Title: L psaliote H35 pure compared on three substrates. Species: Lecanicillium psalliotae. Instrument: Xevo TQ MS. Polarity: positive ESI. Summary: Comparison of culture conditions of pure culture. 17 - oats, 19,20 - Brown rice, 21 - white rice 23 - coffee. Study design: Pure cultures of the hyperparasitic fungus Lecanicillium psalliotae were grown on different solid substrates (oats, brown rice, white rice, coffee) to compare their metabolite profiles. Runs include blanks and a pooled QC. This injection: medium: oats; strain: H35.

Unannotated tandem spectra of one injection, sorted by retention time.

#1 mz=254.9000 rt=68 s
99.043 53
126.051 27
129.975 28
130.053 27
132.033 30
135.114 35
143.988 29
155.006 27
164.007 30
167.018 23
169.002 36
169.965 29
169.993 26
171.009 35
172.007 36
173.014 48
179.053 27
179.984 33
184.978 25
186.989 30
190.080 31
193.087 36
193.998 28
198.004 56
213.010 36
213.026 24
213.972 51
214.035 40
214.946 33
215.027 49
215.976 100
216.012 29
217.958 60
217.986 44
239.019 39
240.079 26

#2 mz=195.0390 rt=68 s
110.073 5
113.964 11
114.949 6
138.067 100
139.069 12
155.973 6
178.069 7

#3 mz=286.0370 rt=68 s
68.047 8
113.962 7
121.971 13
123.985 12
124.992 9
139.981 8
149.966 8
151.979 9
164.949 20
168.999 7
169.992 26
182.008 7
182.965 10
186.058 14
197.989 12
199.007 12
200.001 100
200.995 14
201.026 9
204.989 18
205.956 14
216.003 8
225.995 13
226.995 10
230.968 8
242.040 8
243.990 72
244.995 11
245.012 25
245.991 8
246.978 22
262.066 8
267.999 7
268.977 36
269.005 7
269.977 6

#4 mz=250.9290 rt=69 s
107.966 21
120.084 14
123.969 12
136.063 100
136.077 45
136.172 18
139.981 24
148.076 14
164.980 13
164.993 25
167.977 15
167.987 23
168.998 15
169.911 20
170.973 21
182.084 19
184.008 14
189.052 14
192.978 45
193.034 28
205.017 23
206.976 15
207.980 13
208.002 18
209.005 17
209.973 16
209.997 13
210.028 25
210.994 79
211.056 24
212.001 21
212.034 53
212.983 18
213.004 19
213.058 13
222.025 13

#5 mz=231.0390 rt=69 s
86.949 25
100.964 21
109.994 29
114.951 21
115.127 21
134.895 25
135.079 31
139.112 28
145.973 25
146.970 46
148.121 47
152.064 22
152.076 25
152.900 24
153.010 20
154.927 53
157.049 22
162.038 21
163.011 20
169.014 22
173.010 20
173.869 47
175.924 39
180.066 100
184.091 21
189.935 31
191.937 58
193.933 56
193.985 21
194.044 44
198.004 41
198.084 24
202.053 26
202.083 88
203.089 20
215.116 34

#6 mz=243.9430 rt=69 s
82.958 17
95.084 20
137.956 37
137.985 22
140.992 23
146.978 24
147.874 38
149.124 43
151.980 23
152.075 30
162.992 62
169.986 27
169.996 24
171.961 28
173.058 20
175.023 18
178.156 21
180.063 16
181.066 24
184.003 31
184.015 20
188.915 17
189.017 17
192.985 17
198.120 22
199.016 23
200.002 50
200.988 30
201.011 22
204.982 16
205.992 29
206.983 29
226.125 17
228.019 100
229.012 21
229.098 19

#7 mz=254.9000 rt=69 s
81.948 34
82.946 32
99.039 36
108.963 47
125.977 32
129.968 38
141.975 34
157.938 39
164.952 49
164.988 44
167.017 68
167.971 36
169.990 39
170.027 46
171.978 100
173.962 61
173.974 36
175.014 43
176.930 35
181.045 61
192.064 63
192.949 56
193.105 63
198.003 73
199.010 45
211.148 38
213.035 38
213.983 46
215.980 33
215.996 51
216.978 60
221.014 52
236.930 31
239.020 52
239.074 69
241.103 35

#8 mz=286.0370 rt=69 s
112.993 6
123.989 8
139.981 6
151.973 6
157.095 10
163.991 7
169.991 23
182.960 13
186.055 16
186.068 7
198.989 6
200.001 100
201.006 15
201.992 6
202.991 14
205.010 9
207.979 17
217.003 8
217.990 8
225.995 11
226.999 10
230.973 7
243.993 50
244.988 6
245.001 7
245.018 28
245.990 8
246.013 9
246.985 12
247.997 7
252.958 6
268.975 61
268.995 9
269.984 7
270.022 9
270.973 19

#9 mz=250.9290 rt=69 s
118.946 15
123.948 19
126.976 18
128.020 18
136.062 100
137.069 16
139.981 27
140.005 15
161.989 18
164.961 17
165.905 23
166.970 18
167.013 19
167.935 15
168.014 23
168.996 33
180.976 15
183.019 24
189.989 23
192.982 41
193.006 15
193.975 18
194.963 16
208.975 20
209.004 30
209.993 21
210.016 19
211.000 21
211.994 32
213.005 20
213.056 26
213.977 32
215.966 16
234.077 18
234.981 17
242.036 15

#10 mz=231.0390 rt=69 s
56.057 44
95.050 70
139.004 34
146.958 100
146.983 34
147.985 36
148.060 43
149.961 47
151.011 38
152.907 37
152.959 99
156.059 38
159.978 60
162.002 55
164.985 48
169.021 31
174.977 39
180.064 57
183.982 71
184.098 81
186.019 34
186.967 31
189.935 40
190.002 41
192.140 46
192.974 81
192.984 52
193.930 63
202.083 47
206.076 38
212.041 35
213.059 39
215.090 45
219.980 35

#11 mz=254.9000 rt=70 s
99.045 29
108.048 25
140.997 26
143.018 33
145.104 40
150.987 27
164.955 100
165.944 30
167.011 24
169.988 41
170.968 51
173.968 28
174.933 26
174.976 28
176.936 33
186.969 26
193.962 26
195.014 26
195.084 24
195.114 26
197.902 31
197.999 83
199.076 28
208.051 82
208.088 45
212.996 29
213.065 32
213.973 32
214.038 29
215.978 26
216.005 59
221.013 51
226.082 25
238.075 88
239.026 80
239.069 29

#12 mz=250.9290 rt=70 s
97.070 10
107.050 10
113.965 21
124.970 14
125.966 17
136.061 100
136.074 22
136.958 10
148.965 10
150.040 12
154.982 13
163.074 14
164.944 10
165.049 20
165.958 12
166.974 31
170.974 30
176.963 11
178.083 10
182.010 10
188.074 13
192.044 15
192.980 30
204.001 15
205.000 11
205.046 11
206.083 10
207.994 13
209.988 19
210.006 14
210.956 15
211.981 30
212.005 29
212.048 15
213.020 16
248.994 11

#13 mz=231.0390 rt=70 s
117.040 65
128.989 34
133.027 35
137.996 37
145.010 71
145.985 37
148.939 47
149.053 78
149.966 83
152.988 33
162.992 28
163.999 27
170.065 31
171.032 62
173.131 37
175.923 80
178.092 32
184.096 44
188.093 32
188.935 28
189.959 42
190.945 30
190.985 52
191.992 54
192.934 32
192.984 83
193.923 93
193.940 61
197.015 62
198.080 100
202.085 91
203.030 30
204.082 32
213.033 43
213.056 30
213.156 60

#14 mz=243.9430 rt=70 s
94.028 24
95.090 22
105.014 32
121.969 43
123.948 19
139.983 34
141.068 20
155.002 30
159.080 42
160.005 19
162.987 38
162.999 55
165.914 35
165.960 40
166.073 20
166.942 21
167.973 21
169.992 72
182.051 22
184.005 32
186.038 28
192.984 32
198.879 22
200.002 100
201.957 27
202.996 39
203.994 23
205.010 29
205.191 24
205.986 63
206.018 26
206.910 19
206.982 60
219.063 38
225.095 31
228.019 88

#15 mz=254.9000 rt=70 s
100.968 30
120.979 24
123.983 34
125.999 28
139.060 56
149.977 30
161.009 22
164.000 38
164.951 49
168.082 23
168.981 32
172.948 24
173.966 74
174.004 29
176.087 28
179.987 24
184.006 65
198.002 34
198.071 29
211.075 24
213.022 26
213.059 46
213.115 24
215.977 65
215.998 32
217.960 46
221.010 25
222.084 23
226.038 24
229.850 37
237.008 26
237.083 28
238.067 50
239.019 100
239.031 51
240.147 24

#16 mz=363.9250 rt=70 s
71.096 39
83.908 100
108.998 47
110.082 41
143.083 56
178.963 46
196.936 45
198.999 48
226.902 62
246.176 53
251.021 39
256.280 38
258.035 49
261.045 43
261.957 42
262.251 56
278.866 54
279.098 40
280.995 53
283.134 43
284.016 48
299.334 39
299.693 38
316.996 70
318.043 55
325.011 55
326.961 44
328.959 38

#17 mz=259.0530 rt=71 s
84.961 20
121.104 18
122.970 23
130.951 18
131.934 18
137.965 59
144.030 18
146.060 28
150.987 31
153.997 18
154.089 24
163.078 24
170.000 18
173.964 100
176.001 22
177.950 33
178.972 26
180.996 44
194.027 20
196.994 19
199.003 49
199.079 25
206.078 18
217.016 24
217.960 34
217.989 18
219.049 26
219.936 21
219.996 24
220.955 18
221.050 38
235.082 20
237.031 18
242.086 31
244.072 49
245.052 21

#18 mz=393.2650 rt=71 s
161.096 16
166.075 18
180.960 27
194.968 24
196.024 19
199.991 18
200.985 19
207.998 16
211.030 18
222.960 18
247.007 20
267.098 16
268.181 23
269.184 20
289.001 17
291.005 49
291.976 22
292.870 19
302.995 61
306.926 23
307.028 26
308.984 16
309.012 43
309.148 15
310.877 16
311.166 100
311.180 30
312.173 48
316.032 19
317.000 49
321.028 21
329.948 25
335.001 22
353.007 41
353.178 20
354.024 36

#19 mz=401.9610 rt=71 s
86.094 5
150.069 8
152.967 6
156.003 16
162.976 5
183.965 6
184.992 7
190.011 8
198.996 6
201.983 7
229.973 16
241.965 8
244.032 12
247.992 6
248.156 5
257.973 11
258.008 8
268.075 6
273.968 20
275.973 10
298.997 6
300.973 5
301.962 100
302.127 9
310.973 10
316.971 8
317.129 6
319.971 71
327.023 5
345.016 11
345.954 28
359.908 5
362.958 6
363.957 33
363.975 18
386.009 6

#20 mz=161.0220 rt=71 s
67.042 29
83.001 14
83.954 24
86.954 18
91.048 17
92.024 36
97.967 39
100.966 19
111.031 19
112.037 46
113.959 40
113.969 18
120.041 14
120.974 13
127.977 14
129.016 100
130.016 50
133.102 28
134.059 15
136.036 20
136.155 19
136.960 19
141.995 57
143.994 27
146.023 47
146.066 25
147.046 22
158.000 33

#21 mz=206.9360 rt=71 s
107.955 3
111.987 2
112.036 3
120.043 2
123.945 3
123.967 4
123.984 3
124.931 4
124.951 3
125.955 5
125.989 3
126.949 12
131.054 2
134.056 3
135.048 7
136.072 3
137.061 5
138.960 4
147.047 9
147.080 3
150.049 5
153.062 5
163.125 3
164.062 3
164.994 8
165.070 4
165.956 3
166.054 2
167.974 8
168.984 3
170.017 4
184.996 5
188.077 3
191.034 100
191.112 3
192.038 20

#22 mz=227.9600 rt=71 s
70.063 17
108.966 17
109.097 16
109.982 16
113.963 16
118.945 22
130.964 17
138.984 29
139.983 95
141.961 29
141.995 100
144.008 25
145.009 25
145.927 19
153.994 24
158.972 28
158.994 37
164.089 65
167.101 17
167.977 21
174.028 25
184.002 40
184.017 39
185.990 68
186.005 23
187.012 16
188.027 49
189.032 19
192.982 20
201.073 19
210.030 19
210.061 27
210.990 23
211.073 19
212.038 57
213.004 22

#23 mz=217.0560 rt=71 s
88.964 9
97.032 11
101.016 14
109.074 9
122.027 7
133.923 10
134.960 11
137.998 8
138.091 19
139.033 11
141.003 9
141.012 33
143.073 9
152.067 14
158.065 7
159.020 32
160.111 7
161.990 11
174.060 8
174.079 7
175.009 12
175.117 8
177.053 10
178.163 8
178.997 8
181.917 10
183.930 10
189.084 8
191.090 8
191.148 8
200.004 9
200.036 14
201.047 100
202.051 16
202.068 8
217.053 8

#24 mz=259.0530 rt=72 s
82.947 52
114.967 37
139.979 40
146.080 43
148.083 60
154.088 41
155.000 43
156.980 40
170.088 37
172.975 93
173.962 60
174.011 100
177.989 50
178.971 78
180.995 55
184.974 39
190.030 38
197.981 37
198.996 39
199.992 54
200.012 70
200.970 43
207.982 64
214.013 59
215.088 39
216.971 41
217.956 89
219.027 62
219.053 35
219.962 47
220.987 39
221.991 37
226.006 43
226.981 45
234.078 46
241.082 71

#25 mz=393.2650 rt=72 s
150.989 17
184.012 19
200.001 43
208.004 52
209.001 36
227.954 20
235.013 36
254.031 22
260.989 18
268.995 26
276.013 29
284.960 28
291.006 100
293.012 22
304.962 17
305.117 20
309.156 30
311.018 30
311.163 86
311.187 18
311.888 22
312.165 23
315.002 24
315.991 33
316.998 67
334.994 44
335.020 25
336.010 26
351.022 20
353.005 92
353.181 35
354.013 20
372.334 23
376.031 20
376.995 20
377.311 18

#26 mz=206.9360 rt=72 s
96.938 2
98.957 2
110.991 3
119.053 2
123.970 21
124.973 3
125.962 4
126.945 9
137.063 6
138.966 8
142.068 3
145.052 3
145.976 3
149.961 5
150.966 3
151.032 2
151.044 3
163.042 9
164.995 5
165.041 4
165.055 6
165.955 3
165.967 3
166.958 6
167.012 4
167.121 6
167.973 6
168.069 2
190.039 3
191.034 100
192.039 16

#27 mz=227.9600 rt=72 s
96.960 14
100.951 35
101.964 32
102.049 17
123.984 35
124.036 14
125.998 26
131.060 26
139.983 26
141.995 100
144.003 14
153.070 26
158.004 29
158.976 29
164.090 76
166.943 17
167.020 25
169.968 18
172.900 17
179.041 14
181.033 13
184.003 39
185.992 29
186.081 23
187.925 30
187.969 15
188.028 14
188.976 44
190.932 19
192.978 14
200.029 20
201.046 30
209.126 15
210.073 58
212.051 13
212.094 26

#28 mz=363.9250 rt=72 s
94.026 41
119.016 28
151.002 50
168.066 25
195.019 32
197.976 28
204.950 23
216.092 27
241.981 23
248.038 23
255.002 22
260.998 56
274.987 22
275.059 31
275.960 45
275.986 25
277.981 42
278.891 23
281.080 48
289.076 25
298.892 26
298.992 67
299.995 37
303.991 29
306.953 32
307.018 30
307.139 31
317.000 100
318.000 24
323.000 28
323.028 27
325.145 48
325.987 30
325.998 23
326.907 23
326.969 32

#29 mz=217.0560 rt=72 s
77.034 11
98.100 9
107.090 9
108.091 14
111.081 9
117.030 10
128.965 15
131.069 8
133.930 15
133.978 15
137.963 10
139.062 21
140.995 8
141.008 35
142.010 10
147.080 10
152.014 11
154.932 10
159.018 37
159.971 11
161.059 12
165.049 22
173.106 13
174.972 8
176.932 10
183.934 12
188.075 14
198.981 15
201.046 100
202.062 17
214.865 9

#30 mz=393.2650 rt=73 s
119.918 15
120.011 22
152.078 14
157.974 12
166.072 22
207.984 18
208.008 32
209.000 26
211.149 15
220.116 20
235.009 22
258.985 19
268.180 16
291.001 36
291.020 19
293.025 16
294.011 17
298.983 12
308.022 14
309.018 24
309.153 20
310.879 23
311.168 100
312.171 25
315.013 46
316.988 27
328.953 12
335.000 31
335.026 13
336.037 13
338.965 12
353.003 78
353.180 24
354.020 18
376.301 13
377.322 19

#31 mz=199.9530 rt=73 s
86.034 23
96.962 49
97.939 26
97.971 59
104.051 25
106.991 37
113.963 23
115.980 63
117.928 54
117.937 69
118.937 27
128.059 32
132.008 32
139.977 26
141.963 52
142.900 45
146.091 61
154.035 29
157.930 29
157.990 91
158.050 53
159.017 46
160.919 43
163.045 28
165.920 29
172.074 88
173.074 27
174.020 24
175.982 24
182.006 100
182.046 25
183.030 50

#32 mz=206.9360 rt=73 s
79.053 2
88.971 2
97.064 2
118.035 2
119.054 5
123.046 3
123.969 4
123.980 2
123.996 3
126.944 3
126.953 2
126.970 5
128.960 4
132.965 2
141.989 2
141.998 2
147.048 3
150.101 3
152.068 3
163.041 4
165.102 2
166.012 2
166.982 3
167.973 3
168.976 3
168.996 2
180.063 2
184.966 3
189.024 4
189.056 3
191.034 100
191.157 3
192.033 15
192.046 4
192.100 4
200.002 2

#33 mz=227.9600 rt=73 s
84.958 20
99.949 15
110.956 11
114.971 14
115.977 11
129.005 17
139.982 19
141.960 13
141.996 100
143.000 12
145.929 31
146.007 10
147.005 10
151.037 10
153.994 15
157.066 11
164.089 67
168.050 20
174.005 20
184.095 25
185.068 14
185.973 15
185.991 11
189.935 10
192.980 12
193.980 18
198.088 11
200.018 10
201.044 15
208.028 16
209.019 10
211.075 12
212.038 13
212.058 13
213.037 36
214.102 15

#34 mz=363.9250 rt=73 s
120.009 46
165.962 25
166.055 58
189.070 31
199.998 42
201.031 31
221.011 35
227.897 35
232.103 29
233.967 30
235.147 28
243.005 28
245.970 42
248.945 27
265.084 31
273.014 40
280.038 43
281.087 32
284.850 26
289.841 28
296.984 44
298.071 27
298.990 51
300.849 35
300.992 26
305.024 42
307.978 29
321.012 28
321.060 100
322.027 47
322.075 49
323.051 32
325.142 90
326.007 26
328.951 62
345.023 57

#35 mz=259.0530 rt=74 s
83.076 36
105.959 37
112.044 29
125.039 34
131.951 37
132.939 51
140.987 30
141.002 39
146.064 30
155.977 41
159.981 32
163.043 38
173.068 32
173.971 71
173.997 38
176.931 47
178.981 29
179.061 88
179.971 37
179.993 33
184.960 43
200.003 40
207.983 81
214.023 28
215.970 51
217.956 50
217.986 78
219.991 30
225.863 40
225.989 38
228.970 30
234.080 100
240.081 69
243.038 31
243.109 37
245.052 95

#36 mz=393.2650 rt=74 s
160.970 16
166.071 12
167.961 15
169.994 11
170.045 16
200.000 38
200.987 14
208.008 14
208.997 26
222.945 17
235.008 16
246.975 18
247.871 17
259.008 13
265.018 30
270.192 13
272.993 13
289.008 13
291.001 42
291.019 30
292.856 12
309.015 19
309.156 19
310.012 16
310.998 11
311.167 94
312.167 19
313.167 16
315.009 12
316.998 20
334.994 11
335.023 20
353.005 100
354.012 16
376.323 12
377.321 29

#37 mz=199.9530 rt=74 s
89.937 36
96.959 69
97.969 100
98.973 27
112.993 32
113.013 20
114.035 60
116.953 19
116.976 30
117.934 66
117.958 25
124.998 20
128.070 23
137.964 39
139.982 61
141.962 29
142.902 59
142.994 31
143.080 20
152.984 23
153.996 58
155.052 28
157.077 28
157.991 58
158.056 28
158.961 20
163.039 43
163.052 21
167.055 49
167.111 32
172.069 65
181.009 38
182.010 72
186.044 30

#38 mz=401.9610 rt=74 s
105.075 11
138.019 10
150.071 12
184.978 6
200.002 10
203.989 6
217.992 6
229.975 34
239.075 8
247.992 8
257.974 6
258.017 9
273.967 24
275.981 7
277.986 7
282.948 6
283.955 7
293.980 6
299.970 9
301.956 51
301.969 73
313.938 8
317.010 7
317.986 6
319.926 7
319.975 100
320.974 11
321.013 8
325.189 10
337.047 20
345.024 8
345.952 15
346.010 7
363.949 11
363.965 36
365.145 6

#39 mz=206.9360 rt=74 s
79.056 3
84.959 5
108.079 3
121.088 3
125.953 3
125.965 9
126.949 12
126.969 3
135.045 10
137.054 4
148.050 3
155.981 3
162.060 4
164.001 3
164.902 4
164.997 6
165.053 4
166.045 3
166.960 8
166.985 6
167.033 4
167.971 5
167.990 3
168.028 4
168.986 3
169.013 4
179.038 4
181.048 4
186.009 4
190.080 4
190.149 3
191.034 100
192.040 7

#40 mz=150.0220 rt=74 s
67.054 6
77.038 8
94.067 55
95.064 7
95.085 9
97.116 6
106.064 18
107.063 6
108.037 5
111.969 8
122.059 100
123.062 7
134.059 9
135.030 59
136.011 13
136.030 13
150.021 10
